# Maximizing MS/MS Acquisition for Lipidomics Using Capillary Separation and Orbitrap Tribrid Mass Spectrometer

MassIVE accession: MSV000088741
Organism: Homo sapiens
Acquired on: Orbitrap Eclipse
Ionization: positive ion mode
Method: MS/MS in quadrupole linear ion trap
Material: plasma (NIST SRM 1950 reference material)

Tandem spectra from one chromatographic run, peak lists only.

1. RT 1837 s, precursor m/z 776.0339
large (>25%):
184.0070
small (<25%):
185.0511, 317.2610, 384.9900, 385.8031, 427.8320, 443.7790, 469.7770, 484.8660, 511.9580, 524.7970, 543.9210, 578.7560, 579.9811, 606.8790, 652.6290, 653.6060, 717.0520

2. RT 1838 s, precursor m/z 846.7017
large (>25%):
184.0771, 648.6100, 666.6880
small (<25%):
86.0781, 146.9401, 185.0670, 280.1730, 368.3270, 422.3871, 663.6570, 684.6110, 787.5291

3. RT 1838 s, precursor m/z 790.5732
large (>25%):
184.1310, 185.0090
small (<25%):
186.0121

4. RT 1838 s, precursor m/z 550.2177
large (>25%):
356.7610, 384.7580, 426.6700, 426.9701, 468.8810
small (<25%):
221.0260, 222.1960, 223.0620, 225.9580, 226.9541, 239.0370, 240.1510, 241.1190, 297.1350, 301.0211, 372.1690, 497.3530, 510.9230

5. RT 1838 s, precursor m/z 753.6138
large (>25%):
184.0910, 185.0271
small (<25%):
186.0780, 570.6110

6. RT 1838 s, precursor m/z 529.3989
large (>25%):
104.1271, 184.0740, 529.4010
small (<25%):
86.0380, 221.1140, 511.3690

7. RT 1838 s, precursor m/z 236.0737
large (>25%):
57.0090, 94.9950, 140.8840, 180.1120, 219.0770
small (<25%):
55.9970, 57.9961, 58.9020, 77.0160, 102.0200, 104.1390, 105.0591, 133.0770, 135.0400, 176.1270, 179.0181

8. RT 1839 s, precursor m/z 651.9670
large (>25%):
425.7020, 468.0430, 509.9860, 524.9670, 552.0840
small (<25%):
184.1260, 383.9441, 398.8890, 399.8170, 426.1111, 439.7121, 440.8061, 482.7140, 483.0440, 541.8900, 583.8420, 584.1460, 591.8521

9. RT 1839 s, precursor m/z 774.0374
large (>25%):
184.1110, 314.2361, 315.3120
small (<25%):
185.1730, 383.8240, 425.8450, 440.7470, 467.8710, 509.7990, 513.9880, 525.8911, 536.8391, 541.6951, 542.0100, 551.8810, 577.8710, 605.0830, 714.8970

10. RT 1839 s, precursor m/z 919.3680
large (>25%):
184.0050, 342.2721
small (<25%):
132.9520, 342.7531, 902.3570

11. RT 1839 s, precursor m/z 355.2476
large (>25%):
73.0160, 91.0721, 285.0561
small (<25%):
57.0300, 66.9500, 95.0340, 123.0940, 147.1160, 149.0600, 151.1471, 193.0841, 221.0520, 249.1560, 267.1190, 268.9720, 277.1341, 303.0790

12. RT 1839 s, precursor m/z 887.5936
large (>25%):
605.3641, 633.4150
small (<25%):
104.1310, 184.1220, 257.9380, 422.2291, 546.1860, 605.8721, 619.4280, 843.6810

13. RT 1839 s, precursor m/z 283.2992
large (>25%):
88.0930, 142.0930
small (<25%):
54.9931

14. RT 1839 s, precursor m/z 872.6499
large (>25%):
184.0350, 689.6301, 813.5920
small (<25%):
86.0830, 146.9480, 283.9711, 528.4220, 529.2510, 737.4160, 737.9120

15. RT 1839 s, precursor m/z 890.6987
large (>25%):
184.1040, 606.3981
small (<25%):
86.0410, 104.0510, 258.0081, 547.3190, 605.4760, 620.2460, 634.4041, 785.5190, 844.6300, 862.5201

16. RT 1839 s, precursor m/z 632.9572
large (>25%):
354.7980, 383.0361, 397.7180, 425.1291, 466.8920, 508.9500, 523.9070, 551.0290, 614.6360
small (<25%):
264.0481, 265.1611, 267.3000, 358.9350, 396.7701, 438.8941, 467.8780, 480.8980, 482.8140

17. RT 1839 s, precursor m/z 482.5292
large (>25%):
57.0200, 89.0560, 133.0790, 184.1080, 370.7720, 398.9980
small (<25%):
69.1000, 71.0450, 83.0050, 84.9870, 177.2241, 199.1270, 282.9460, 283.2500, 354.6761, 357.0810, 413.0730, 422.2870

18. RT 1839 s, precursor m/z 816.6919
large (>25%):
184.0291
small (<25%):
185.0231, 186.0741

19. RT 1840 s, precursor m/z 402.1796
large (>25%):
98.9901, 100.0861, 222.0650, 225.0531, 225.9630, 239.1430, 240.0161, 296.0880
small (<25%):
149.0490, 150.0110, 167.0580, 167.9421, 171.0090, 185.0320, 221.0750, 227.8650, 300.0550, 314.0110

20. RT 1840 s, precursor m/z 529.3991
large (>25%):
104.1131, 184.0800
small (<25%):
86.0201, 102.0751, 105.1261, 185.1130, 369.3050, 512.4920

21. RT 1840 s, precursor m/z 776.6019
large (>25%):
184.1340, 652.6251
small (<25%):
86.0910, 146.9371, 185.0621, 186.0940, 385.2570, 571.6440, 593.6060, 717.6390

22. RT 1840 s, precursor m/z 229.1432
large (>25%):
54.9330, 68.9530, 83.1010, 100.0620, 108.0571, 114.0360, 151.0141
small (<25%):
56.9751, 66.9501, 81.0510, 88.0181, 95.0710, 101.0050, 105.0400, 109.0790, 111.0410, 115.0250, 183.0711

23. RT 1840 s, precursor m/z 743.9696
large (>25%):
184.0270, 511.9650, 538.8821, 620.9900
small (<25%):
95.1100, 355.0300, 384.8900, 413.1100, 426.8600, 441.8560, 454.7471, 468.9030, 469.7330, 496.7620, 497.1540, 578.9880, 620.4611, 702.0270

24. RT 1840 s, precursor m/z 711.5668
large (>25%):
264.2650, 265.2411, 570.5400, 587.6160
small (<25%):
135.0190, 236.2791, 263.9070, 365.2920, 571.1310

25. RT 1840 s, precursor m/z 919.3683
large (>25%):
86.0430, 184.0360, 342.3770, 343.4070
small (<25%):
133.1110, 184.9180, 185.9270, 221.0691, 578.7440, 605.0510, 621.4880, 633.6940, 652.7410, 817.8060, 835.5060, 843.8320, 902.7590, 903.4321

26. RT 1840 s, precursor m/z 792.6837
large (>25%):
184.1151
small (<25%):
86.0571, 185.0251, 186.0491, 187.1151

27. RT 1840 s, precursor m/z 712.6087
large (>25%):
264.2621, 265.2810, 425.3530, 439.3550, 565.6390, 571.5731
small (<25%):
80.9500, 83.0110, 151.1370, 225.2550, 237.1980, 266.7060, 391.7581, 423.7840, 453.4130, 570.3610, 586.4850, 588.6340

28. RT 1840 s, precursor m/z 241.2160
large (>25%):
54.9600, 56.9491, 68.9640, 71.0301, 81.1161, 83.0441, 85.1020, 95.0660, 97.0940, 120.9670, 223.0410
small (<25%):
109.0390, 111.0561, 114.0221, 125.0721, 139.1520, 156.9761, 199.0580

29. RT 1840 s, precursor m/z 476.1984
large (>25%):
88.0410, 142.1370, 148.9050, 150.9621, 166.9820, 168.1530, 223.1501, 224.1540, 226.1181, 227.0470, 240.0211, 240.8260, 242.0600, 298.0981, 300.1030, 371.1750, 371.9750, 372.3750

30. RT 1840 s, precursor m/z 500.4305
large (>25%):
74.0510
small (<25%):
58.9510, 102.0210, 109.0180, 110.9850, 202.9890, 444.3340, 485.2730

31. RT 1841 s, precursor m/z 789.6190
large (>25%):
184.0220, 185.0410, 185.8750

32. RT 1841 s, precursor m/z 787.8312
large (>25%):
183.7900
small (<25%):
87.9360, 98.0420, 183.0480, 264.2770, 586.6400

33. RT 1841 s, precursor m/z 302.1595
large (>25%):
99.0970
small (<25%):
56.9910, 70.9660, 85.0261, 102.0910, 109.0161, 123.0630, 141.1290, 163.0330, 213.0490, 284.1520

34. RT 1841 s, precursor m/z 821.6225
large (>25%):
184.0401
small (<25%):
185.0441, 638.5911, 762.6620

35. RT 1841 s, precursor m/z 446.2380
large (>25%):
72.9870, 91.0300, 99.0360, 203.1541, 204.0780, 358.9601, 360.0331
small (<25%):
74.0060, 92.0000, 149.0610, 149.9980, 166.9460, 167.9860, 185.0710, 205.1410, 326.0391, 341.9860, 390.2690

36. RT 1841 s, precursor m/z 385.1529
large (>25%):
72.9650, 148.9790, 223.0940, 225.0220, 226.0441, 227.0120, 240.9870, 300.8760
small (<25%):
91.0380, 99.0100, 221.0741, 229.0090, 239.1740, 240.1430, 297.1651, 297.7440, 298.1271, 358.8320

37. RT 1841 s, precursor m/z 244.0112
large (>25%):
73.0230, 83.0401
small (<25%):
56.9910, 103.0680, 159.9920, 198.1201, 216.0190, 226.0411

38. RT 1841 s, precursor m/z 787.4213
large (>25%):
86.9310, 183.8730
small (<25%):
104.9720, 264.2730, 586.6560, 769.7740

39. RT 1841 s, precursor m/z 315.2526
large (>25%):
57.0080, 71.0831, 80.9731, 84.9850, 95.0780, 102.0420, 121.1560, 139.1370, 140.0850, 175.9460, 203.1930, 204.0730, 215.9600, 260.0750
small (<25%):
91.1181, 122.9640, 149.9860, 159.0501

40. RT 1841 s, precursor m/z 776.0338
large (>25%):
184.0700, 262.2010, 458.7811, 513.7441, 517.5540, 545.8950, 718.7451, 736.4580
small (<25%):
173.1220, 292.2961, 299.1340, 358.1320, 385.9880, 387.7630, 427.6990, 471.7480, 496.7391, 719.1970

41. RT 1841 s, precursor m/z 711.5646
large (>25%):
264.2450, 265.1820, 439.3620, 571.5870
small (<25%):
81.0870, 85.0531, 95.0600, 96.0741, 150.9480, 183.9440, 226.1800, 266.2320, 425.2471, 453.3091, 511.8421, 565.4500, 588.6710

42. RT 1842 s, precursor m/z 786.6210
large (>25%):
183.9400
small (<25%):
125.1190

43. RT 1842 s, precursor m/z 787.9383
large (>25%):
87.8670, 106.8910, 182.9980, 264.2491, 586.6380
small (<25%):
94.0070, 95.9820, 104.8840, 120.0950, 121.1160, 128.1570, 186.0380, 604.6741, 710.6630, 769.6990

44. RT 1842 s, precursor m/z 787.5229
large (>25%):
97.8950, 104.8790, 127.8680, 264.3191, 586.6600, 769.6791
small (<25%):
105.9670, 117.9350, 118.9701, 185.8370, 364.4080, 604.7001, 710.6180

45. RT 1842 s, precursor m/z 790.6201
large (>25%):
184.1310, 185.0760, 186.0910
small (<25%):
86.1031, 187.0880, 314.3420

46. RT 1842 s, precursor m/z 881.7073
large (>25%):
184.0181, 185.0201
small (<25%):
85.9660, 186.0920, 881.6981

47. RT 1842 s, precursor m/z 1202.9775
large (>25%):
86.0840, 626.4221, 626.7390, 627.6170, 750.6140, 751.7820, 752.6631, 809.6780, 810.5391, 810.9400
small (<25%):
146.9400, 186.0790, 414.7980, 586.8670, 604.5831, 627.3040, 628.4341, 782.8150

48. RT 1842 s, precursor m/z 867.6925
large (>25%):
184.0421
small (<25%):
86.1060, 104.0630, 185.0910, 283.9731

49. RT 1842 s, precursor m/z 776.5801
large (>25%):
184.0941, 652.6580
small (<25%):
86.0740, 146.9521, 185.0280, 186.0410, 385.2170, 571.4440, 593.6110, 717.6000

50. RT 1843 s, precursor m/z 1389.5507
large (>25%):
489.7000, 490.7570, 503.6600, 504.7720, 521.8340, 560.6860, 572.6920, 574.8590, 589.8290, 607.9810, 616.7010, 647.9330, 648.7820, 675.9790, 698.7500, 785.8740, 793.9041, 839.4310

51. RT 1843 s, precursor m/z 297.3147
large (>25%):
54.9961, 56.8981, 69.0830, 73.0520, 97.0810, 225.1001, 227.0180
small (<25%):
71.0660, 80.9940, 85.1160, 94.9761, 110.9860, 133.0870, 135.0551, 226.0130, 229.0680, 279.2450, 283.0210

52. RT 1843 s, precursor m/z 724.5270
large (>25%):
69.0400, 80.9230, 88.1230, 109.0690, 129.0390, 133.0801, 183.9590, 361.2100, 364.2620, 600.5491, 664.7940, 724.5300
small (<25%):
92.9950, 420.1571, 533.1990, 578.7680, 650.4770, 706.4690

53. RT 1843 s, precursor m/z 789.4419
large (>25%):
184.0030, 184.9890, 185.8960

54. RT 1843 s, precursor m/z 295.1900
large (>25%):
225.0680, 225.9660
small (<25%):
56.9970, 59.0780, 72.9930, 87.1130, 91.0501, 92.0790, 227.1340, 228.0361

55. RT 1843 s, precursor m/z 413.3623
large (>25%):
56.9771, 67.0301, 69.0100, 71.0180, 85.0110, 100.0520, 100.9921, 102.0750, 111.0850, 115.0510, 124.1210, 129.0440, 164.8791, 171.0691, 203.1480, 264.1230, 357.8571, 404.3140

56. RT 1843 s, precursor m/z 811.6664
large (>25%):
184.0970
small (<25%):
185.0020, 628.6690, 752.6500

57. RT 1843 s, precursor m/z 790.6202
large (>25%):
184.1600, 185.0240, 186.0190

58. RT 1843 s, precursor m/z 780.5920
large (>25%):
183.9991
small (<25%):
146.9041, 575.4641, 597.5120, 721.5590

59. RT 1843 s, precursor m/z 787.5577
large (>25%):
184.0660
small (<25%):
99.8630, 185.9600, 264.3190, 265.2340, 587.6520, 770.7670

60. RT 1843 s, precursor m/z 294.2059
large (>25%):
56.9781, 161.0930, 203.0611, 221.0890
small (<25%):
101.0051, 123.0580, 124.0770, 150.1041, 157.0101, 164.9260, 171.1090, 175.1260, 179.1520, 182.0800, 238.2070, 249.1540, 277.1111

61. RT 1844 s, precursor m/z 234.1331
large (>25%):
44.9361, 111.0981, 155.1010, 173.0701, 217.1440, 234.1350
small (<25%):
54.9370, 56.9460, 71.0290, 83.0010, 89.0150, 101.0930, 109.0391, 128.9980, 147.1391, 192.0651, 199.1221, 206.0480

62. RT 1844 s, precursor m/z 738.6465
large (>25%):
184.0680, 185.0690
small (<25%):
186.0110, 599.4880

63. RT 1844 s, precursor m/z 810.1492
large (>25%):
184.0650
small (<25%):
86.0751, 627.6390, 751.6511

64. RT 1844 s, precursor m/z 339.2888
large (>25%):
54.9980, 56.9581, 66.9980, 68.9800, 80.9681, 82.0911, 83.0620, 95.0441, 96.1030, 97.0970, 109.0490, 110.0821, 111.0090, 135.0100, 210.1120, 213.1371, 227.0901
small (<25%):
98.0891

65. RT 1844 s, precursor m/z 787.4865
large (>25%):
184.0770, 185.0370, 185.8710

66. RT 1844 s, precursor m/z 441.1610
large (>25%):
98.9970, 352.0991
small (<25%):
153.0830, 159.0780, 356.9331, 370.9020, 381.2161, 385.4080

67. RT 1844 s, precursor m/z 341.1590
large (>25%):
72.9820, 90.9700, 99.0601
small (<25%):
56.9180, 66.9650, 70.9930, 75.0470, 81.0301, 85.0910, 95.0450, 325.0850

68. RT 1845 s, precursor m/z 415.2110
large (>25%):
119.0550, 120.0800
small (<25%):
71.0700, 73.0100, 91.0880, 110.8430, 128.9640, 150.9311, 345.7630

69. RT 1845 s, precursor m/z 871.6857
large (>25%):
184.0500, 185.0871
small (<25%):
86.0570, 185.9841, 283.8441, 528.1580, 528.4880, 576.4221, 587.2610, 688.5560, 736.5790, 766.5491, 812.6630

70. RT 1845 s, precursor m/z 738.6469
large (>25%):
184.0970, 262.2761
small (<25%):
185.0790, 264.1970, 265.2791, 608.4971, 613.6050, 613.9410

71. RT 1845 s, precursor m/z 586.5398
large (>25%):
264.2701, 313.2940, 364.3690
small (<25%):
81.0070, 83.0230, 93.1030, 95.0650, 97.1100, 121.0101, 236.2370, 474.2661, 551.4510

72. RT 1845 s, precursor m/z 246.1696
large (>25%):
68.9740, 115.1021, 161.8970
small (<25%):
55.0300, 72.9851, 83.0111, 84.0931, 84.9500, 97.0890, 109.1130, 111.0031, 131.8520, 147.1310, 160.0440, 161.0741, 187.9741, 218.0780, 228.1710

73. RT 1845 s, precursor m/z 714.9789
large (>25%):
356.8351, 384.7590, 426.8541, 441.8210, 468.8340, 483.8940, 510.9141, 542.8890, 578.9450, 605.9960
small (<25%):
399.7170, 400.7870, 425.7860, 514.8220, 515.8430, 521.9481, 563.8021, 591.9271

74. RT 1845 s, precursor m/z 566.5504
large (>25%):
282.2650, 300.2141, 310.2740, 328.2940
small (<25%):
61.9430, 95.0930, 97.0570, 104.0380, 264.2150, 281.2780, 283.1221, 310.7920, 328.6871
